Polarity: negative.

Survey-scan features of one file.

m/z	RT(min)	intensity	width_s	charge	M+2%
112.988	9.79	6.1e0	5	-	-
118.929	9.80	1.2e1	5	-	-
216.866	9.80	1.0e1	6	-	-
368.978	9.81	2.1e1	2	-	-
128.932	9.81	6.1e0	5	-	-
215.877	9.81	5.1e0	5	-	-
134.895	9.82	2.7e1	3	-	-
585.189	9.83	2.0e1	8	-	-
114.934	9.84	1.8e1	23	-	-
103.919	9.84	1.5e1	9	-	-
123.902	9.84	6.1e0	9	-	-
127.872	9.85	2.0e1	5	-	-
630.197	9.85	1.6e1	3	-	-
162.837	9.85	1.0e1	7	-	-
137.010	9.86	3.2e1	10	-	-
459.229	9.87	1.4e1	6	-	-
183.012	9.87	1.0e1	4	-	-
197.808	9.87	7.1e0	8	-	-
117.927	9.88	3.0e1	15	-	-
584.183	9.88	1.6e1	4	-	-
160.841	9.88	1.3e1	4	-	-
155.869	9.90	9.1e0	6	-	-
135.901	9.90	8.1e0	4	-	-
405.269	9.91	8.1e0	2	-	-
101.937	9.92	1.3e1	5	-	-
272.787	9.93	9.1e0	6	-	-
155.877	9.94	5.1e0	5	-	-
178.983	9.94	8.5e0	5	-	-
122.887	9.94	4.1e0	6	-	-
200.858	9.95	1.0e1	4	-	-
207.839	9.96	6.9e0	4	-	-
136.889	9.97	9.1e0	4	-	-
141.870	9.98	1.0e1	5	-	-
206.974	9.99	1.8e1	5	-	-
199.803	9.99	6.1e0	4	-	-
100.931	10.00	3.5e1	12	-	-
170.877	10.00	6.1e0	3	-	-
125.876	10.01	2.8e1	11	-	-
163.855	10.01	1.2e1	4	-	-
118.992	10.01	8.1e0	15	-	-
190.872	10.01	4.2e0	4	-	-
531.284	10.02	3.6e1	6	-	-
103.922	10.02	1.9e1	3	-	-
162.984	10.02	1.0e1	3	-	-
272.779	10.03	1.1e1	3	-	-
189.853	10.04	9.1e0	4	-	-
649.312	10.05	1.5e1	4	-	-
135.898	10.05	9.1e0	3	-	-
532.287	10.07	1.2e1	5	-	-
216.860	10.07	1.1e1	2	-	-
126.934	10.07	5.1e0	5	-	-
134.987	10.08	9.1e0	4	-	-
459.217	10.08	8.1e0	3	-	-
183.017	10.09	1.5e1	6	-	-
160.845	10.10	1.3e1	7	-	-
339.205	10.10	1.0e1	5	-	-
169.886	10.10	6.1e0	6	-	-
187.848	10.11	8.7e0	3	-	-
135.904	10.11	8.1e0	5	-	-
262.855	10.13	1.5e1	4	-	-
122.896	10.13	6.1e0	11	-	-
206.975	10.14	1.4e1	12	-	-
218.862	10.14	1.0e1	6	-	-
195.812	10.14	1.0e1	7	-	-
155.881	10.15	6.1e0	5	-	-
176.858	10.15	4.1e0	4	-	-
125.872	10.16	2.9e1	5	-	-
134.894	10.16	2.4e1	6	-	-
136.889	10.16	1.3e1	10	-	-
145.931	10.16	1.3e1	6	-	-
249.185	10.17	3.4e1	5	-	-
144.923	10.17	1.5e1	3	-	-
101.937	10.17	1.0e1	7	-	-
134.990	10.17	8.1e0	4	-	-
112.986	10.18	1.0e1	6	-	-
161.861	10.18	1.0e1	6	-	-
199.852	10.19	1.8e1	3	-	-
118.997	10.20	8.1e0	5	-	-
162.840	10.21	1.3e1	5	-	-
189.868	10.21	6.1e0	4	-	-
160.843	10.22	1.6e1	4	-	-
102.952	10.23	2.2e1	3	-	-
352.858	10.23	8.1e0	4	-	-
774.282	10.24	1.1e1	8	-	-
486.280	10.24	1.1e1	3	-	-
172.875	10.24	8.9e0	5	-	-
216.859	10.24	8.7e0	4	-	-
136.910	10.24	7.2e0	2	-	-
100.929	10.25	3.2e1	5	-	-
272.786	10.25	1.2e1	5	-	-
141.871	10.26	8.1e0	3	-	-
137.009	10.27	3.2e1	22	-	-
112.982	10.27	5.5e0	4	-	-
113.923	10.27	3.0e0	3	-	-
162.845	10.28	1.5e1	5	-	-
153.873	10.28	6.1e0	7	-	-
532.287	10.29	1.2e1	5	-	-
187.847	10.29	1.1e1	5	-	-
125.876	10.30	2.5e1	5	-	-
145.929	10.30	1.6e1	9	-	-
172.867	10.30	1.1e1	5	-	-
199.803	10.30	8.7e0	3	-	-
199.853	10.31	1.5e1	5	-	-
134.986	10.32	1.0e1	4	-	-
182.864	10.32	7.1e0	4	-	-
485.284	10.33	3.0e1	3	-	-
630.199	10.33	6.3e0	5	-	-
209.835	10.33	4.9e0	5	-	-
676.368	10.34	2.4e1	5	1	-
134.894	10.34	2.3e1	4	-	-
343.721	10.34	4.1e0	5	-	-
160.842	10.35	1.6e1	2	-	-
122.897	10.35	7.1e0	4	-	-
378.787	10.36	6.1e0	5	-	-
337.201	10.36	6.1e0	7	-	-
125.930	10.37	1.7e1	9	-	-
157.868	10.37	5.6e0	7	-	-
249.187	10.38	3.5e1	4	-	-
118.992	10.38	7.1e0	4	-	-
311.161	10.38	6.1e0	3	-	-
125.873	10.39	3.0e1	3	-	-
532.276	10.39	1.7e1	5	-	-
151.877	10.40	8.1e0	6	-	-
418.971	10.41	1.2e1	6	-	-
339.204	10.42	1.1e1	5	-	-
216.858	10.42	8.7e0	4	-	-
123.904	10.42	8.4e0	6	-	-
721.373	10.43	3.7e1	5	-	-
176.850	10.43	9.4e0	5	-	-
145.932	10.43	8.1e0	5	-	-
144.926	10.44	1.8e1	7	-	-
118.930	10.44	1.4e1	11	-	-
187.847	10.45	1.1e1	7	-	-
207.831	10.45	8.1e0	9	-	-
103.919	10.46	1.3e1	8	-	-
469.782	10.46	8.1e0	7	-	-
206.972	10.47	1.6e1	13	-	-
153.873	10.47	6.1e0	5	-	-
297.153	10.47	4.1e0	6	-	-
199.859	10.48	1.6e1	5	-	-
188.857	10.48	7.9e0	5	-	-
405.270	10.49	1.8e1	4	-	-
146.939	10.49	1.8e1	7	-	-
103.925	10.50	1.5e1	3	-	-
163.845	10.50	7.1e0	3	-	-
627.661	10.50	6.1e0	4	-	-
112.986	10.52	9.1e0	11	-	-
143.988	10.52	5.1e0	4	-	-
137.008	10.54	3.2e1	24	-	-
144.921	10.54	1.5e1	4	-	-
178.976	10.54	1.0e1	7	-	-
676.343	10.55	2.1e1	5	-	-
134.984	10.55	9.1e0	5	-	-
262.858	10.55	9.0e0	4	-	-
125.874	10.55	3.0e1	7	-	-
145.934	10.55	1.4e1	4	-	-
159.876	10.55	5.7e0	4	-	-
195.818	10.56	1.2e1	5	-	-
190.924	10.56	6.1e0	6	-	-
118.933	10.57	1.2e1	5	-	-
114.932	10.58	1.7e1	7	-	-
125.869	10.60	3.0e1	8	-	-
172.830	10.60	8.1e0	8	-	-
143.863	10.60	7.3e0	14	-	-
197.805	10.60	1.1e1	5	-	-
122.893	10.60	6.1e0	7	-	-
214.860	10.60	4.1e0	5	-	-
199.852	10.61	1.5e1	5	-	-
103.920	10.61	1.0e1	12	-	-
101.936	10.62	1.2e1	5	-	-
195.817	10.62	9.5e0	4	-	-
182.872	10.62	5.1e0	3	-	-
134.895	10.63	3.4e1	13	-	-
127.872	10.63	2.3e1	19	-	-
159.868	10.63	9.1e0	3	-	-
128.929	10.63	4.1e0	3	-	-
161.860	10.64	1.1e1	5	-	-
151.876	10.64	4.1e0	4	-	-
178.981	10.65	9.1e0	5	-	-
217.867	10.66	9.7e0	5	-	-
102.949	10.68	3.2e1	26	-	-
195.812	10.68	1.5e1	4	-	-
485.291	10.68	5.1e0	4	-	-
155.868	10.69	9.1e0	3	-	-
223.830	10.70	3.0e0	3	-	-
265.149	10.71	1.3e1	7	-	-
168.836	10.71	7.1e0	5	-	-
134.897	10.71	2.5e1	4	-	-
114.935	10.71	1.9e1	3	-	-
146.941	10.71	1.4e1	6	-	-
190.933	10.71	7.1e0	5	-	-
127.871	10.73	2.0e1	5	-	-
162.981	10.73	8.1e0	5	-	-
101.940	10.75	1.1e1	7	-	-
171.869	10.75	4.1e0	5	-	-
125.875	10.77	3.0e1	10	-	-
163.865	10.77	5.3e0	4	-	-
144.924	10.78	1.6e1	13	-	-
103.920	10.78	1.2e1	3	-	-
197.807	10.79	1.5e1	3	-	-
